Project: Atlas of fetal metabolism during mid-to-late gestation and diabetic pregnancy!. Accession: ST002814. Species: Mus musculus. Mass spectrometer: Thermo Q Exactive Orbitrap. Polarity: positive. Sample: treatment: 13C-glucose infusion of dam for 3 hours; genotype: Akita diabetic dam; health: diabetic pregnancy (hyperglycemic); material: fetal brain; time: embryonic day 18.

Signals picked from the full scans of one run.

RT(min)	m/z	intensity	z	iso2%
4.87	400.180	8.3e4	-	-
4.87	235.164	6.8e4	-	-
4.87	164.091	6.7e4	-	-
4.87	194.021	5.2e4	-	-
4.87	127.072	3.6e4	-	-
4.87	227.042	3.1e4	-	-
4.87	446.068	2.6e4	-	-
4.87	194.097	2.0e4	-	-
4.92	150.064	2.0e5	-	-
4.92	150.009	1.4e5	-	-
4.92	150.063	1.1e5	-	-
4.92	118.096	1.1e5	-	-
4.92	118.095	1.0e5	-	-
4.92	151.055	8.6e4	-	-
4.92	150.081	7.0e4	-	-
4.92	102.055	6.1e4	-	-
4.92	172.059	5.6e4	-	-
4.92	502.155	5.3e4	-	-
4.92	150.070	4.5e4	-	-
4.92	150.042	3.7e4	-	-
4.92	166.052	2.8e4	-	-
4.92	336.175	2.8e4	-	-
4.92	133.133	2.7e4	-	-
4.92	332.095	2.6e4	-	-
4.92	159.076	2.1e4	-	-
4.92	205.135	2.1e4	-	-
4.92	354.131	1.9e4	-	-
4.92	133.015	1.9e4	-	-
4.92	405.156	1.7e4	-	-
4.92	480.173	1.4e4	-	-
4.98	250.155	2.0e5	1	19
4.98	118.120	1.9e5	-	-
4.98	119.016	1.3e5	-	-
4.98	118.053	1.2e5	-	-
4.98	150.106	1.1e5	-	-
4.98	136.042	9.1e4	-	-
4.98	118.050	6.9e4	-	-
4.98	354.146	3.6e4	-	-
4.98	74.024	2.3e4	-	-
4.98	495.157	2.2e4	-	-
4.98	215.163	1.9e4	-	-
5.03	213.122	1.9e5	-	-
5.03	118.103	1.0e5	-	-
5.03	170.059	9.9e4	-	-
5.03	118.065	8.0e4	-	-
5.03	249.060	6.1e4	-	-
5.03	431.166	4.7e4	-	-
5.03	176.139	4.6e4	-	-
5.03	117.983	4.4e4	-	-
5.03	393.175	3.8e4	-	-
5.03	150.031	3.7e4	-	-
5.03	201.086	3.5e4	-	-
5.03	188.042	3.0e4	-	-
5.03	118.189	2.9e4	-	-
5.03	205.174	2.7e4	-	-
5.03	310.174	2.7e4	-	-
5.03	160.075	2.5e4	-	-
5.03	176.127	2.5e4	-	-
5.03	170.969	2.3e4	-	-
5.03	293.151	2.3e4	-	-
5.03	275.158	2.3e4	-	-
5.03	173.080	2.2e4	-	-
5.03	142.064	1.8e4	-	-
5.03	150.206	1.7e4	-	-
5.03	118.110	1.5e4	-	-
5.08	159.091	1.2e5	-	-
5.08	375.200	9.4e4	1	-
5.08	341.134	8.1e4	-	-
5.08	132.080	7.7e4	-	-
5.08	218.113	7.0e4	-	-
5.08	154.989	6.6e4	-	-
5.08	206.094	5.6e4	-	-
5.08	443.226	4.3e4	-	-
5.08	143.072	3.6e4	-	-
5.08	227.113	3.4e4	-	-
5.08	106.050	3.2e4	-	-
5.08	152.127	1.9e4	-	-
5.08	348.157	1.7e4	-	-
5.13	205.081	1.2e5	1	-
5.13	147.076	7.1e4	-	-
5.13	191.054	6.9e4	-	-
5.13	205.106	6.5e4	-	-
5.13	114.055	5.9e4	-	-
5.13	308.159	5.8e4	-	-
5.13	182.047	4.9e4	-	-
5.13	232.117	4.1e4	-	-
5.13	129.065	3.2e4	-	-
5.13	274.175	2.9e4	-	-
5.13	538.092	2.3e4	-	-
5.13	188.138	2.1e4	-	-
5.13	227.069	2.0e4	-	-
5.13	231.169	1.9e4	-	-
5.13	117.056	1.7e4	-	-
5.13	208.081	1.7e4	-	-
5.13	282.220	1.6e4	-	-
5.13	371.012	1.4e4	-	-
5.19	350.101	1.8e5	1	-
5.19	212.083	1.3e5	-	-
5.19	372.149	7.3e4	-	-
5.19	199.063	7.1e4	-	-
5.19	261.143	6.4e4	-	-
5.19	212.080	5.5e4	-	-
5.19	111.055	4.5e4	-	-
5.19	212.071	4.2e4	-	-
5.19	456.102	3.4e4	-	-
5.19	257.123	2.9e4	-	-
5.19	483.116	2.6e4	-	-
5.19	151.111	1.9e4	-	-
5.19	156.101	1.5e4	-	-
5.19	151.086	1.4e4	-	-
5.24	245.159	1.7e5	1	-
5.24	332.145	1.6e5	1	-
5.24	218.078	1.4e5	-	-
5.24	423.077	1.2e5	-	-
5.24	401.095	7.6e4	-	-
5.24	245.015	6.9e4	-	-
5.24	138.036	6.0e4	-	-
5.24	261.179	4.6e4	-	-
5.24	239.007	4.5e4	-	-
5.24	445.059	4.0e4	-	-
5.24	295.127	3.7e4	-	-
5.24	192.159	3.3e4	-	-
5.24	371.156	3.3e4	-	-
5.24	244.117	3.2e4	-	-
5.24	138.065	2.5e4	-	-
5.24	207.123	2.3e4	-	-
5.24	426.184	2.2e4	-	-
5.24	420.195	2.2e4	-	-
5.24	656.144	2.0e4	-	-
5.24	290.148	2.0e4	-	-
5.24	81.045	1.9e4	-	-
5.24	119.070	1.8e4	-	-
5.24	512.097	1.6e4	-	-
5.24	212.341	1.5e4	-	-
5.29	304.114	1.1e5	-	-
5.29	448.180	6.3e4	-	-
5.29	512.171	5.2e4	-	-
5.29	212.115	5.0e4	-	-
5.29	197.057	4.7e4	-	-
5.29	301.010	4.0e4	-	-
5.29	266.101	3.8e4	-	-
5.29	279.028	2.6e4	-	-
5.29	401.245	2.1e4	-	-
5.29	406.179	2.1e4	-	-
5.29	216.029	1.9e4	-	-
5.29	201.020	1.9e4	-	-
5.29	104.059	1.7e4	-	-
5.29	234.096	1.6e4	-	-
5.34	224.112	1.8e5	1	-
5.34	222.096	1.7e5	-	-
5.34	212.059	1.5e5	-	-
5.34	212.086	1.3e5	-	-
5.34	444.135	1.0e5	-	-
5.34	158.044	7.2e4	-	-
5.34	162.112	6.7e4	-	-
5.34	192.049	6.1e4	-	-
5.34	359.183	6.0e4	-	-
5.34	197.052	4.9e4	-	-
5.34	348.140	2.6e4	-	-
5.34	244.050	2.6e4	-	-
5.34	466.117	2.4e4	-	-
5.34	325.158	2.4e4	-	-
5.34	278.133	2.3e4	-	-
5.34	238.127	2.3e4	-	-
5.34	217.179	1.8e4	-	-
5.34	74.097	1.7e4	-	-
5.34	188.175	1.3e4	-	-
5.39	217.154	1.4e5	1	-
5.39	204.086	1.1e5	-	-
5.39	217.067	7.8e4	-	-
5.39	188.127	6.8e4	-	-
5.39	238.073	4.2e4	-	-
5.39	245.089	2.9e4	-	-
5.39	182.102	2.8e4	-	-
5.39	216.097	2.8e4	-	-
5.39	146.026	2.0e4	-	-
5.39	162.021	2.0e4	-	-
5.39	211.848	1.7e4	-	-
5.45	212.084	1.3e5	-	-
5.45	212.111	7.2e4	-	-
5.45	292.149	4.9e4	-	-
5.45	186.075	2.3e4	-	-
5.45	429.243	1.8e4	-	-
5.45	152.037	1.7e4	-	-
5.49	330.129	1.9e5	1	-
5.49	118.071	1.8e5	-	-
5.49	130.080	1.3e5	-	-
5.49	356.216	1.1e5	1	-
5.49	130.046	1.0e5	-	-
5.49	334.174	6.9e4	-	-
5.49	398.165	5.7e4	-	-
5.49	155.010	5.0e4	-	-
5.49	282.047	4.6e4	-	-
5.49	266.123	4.1e4	-	-
5.49	177.086	3.8e4	-	-
5.49	319.112	3.4e4	-	-
5.49	288.201	2.9e4	-	-
5.49	247.128	2.6e4	-	-
5.49	435.206	2.4e4	-	-
5.49	282.220	1.6e4	-	-
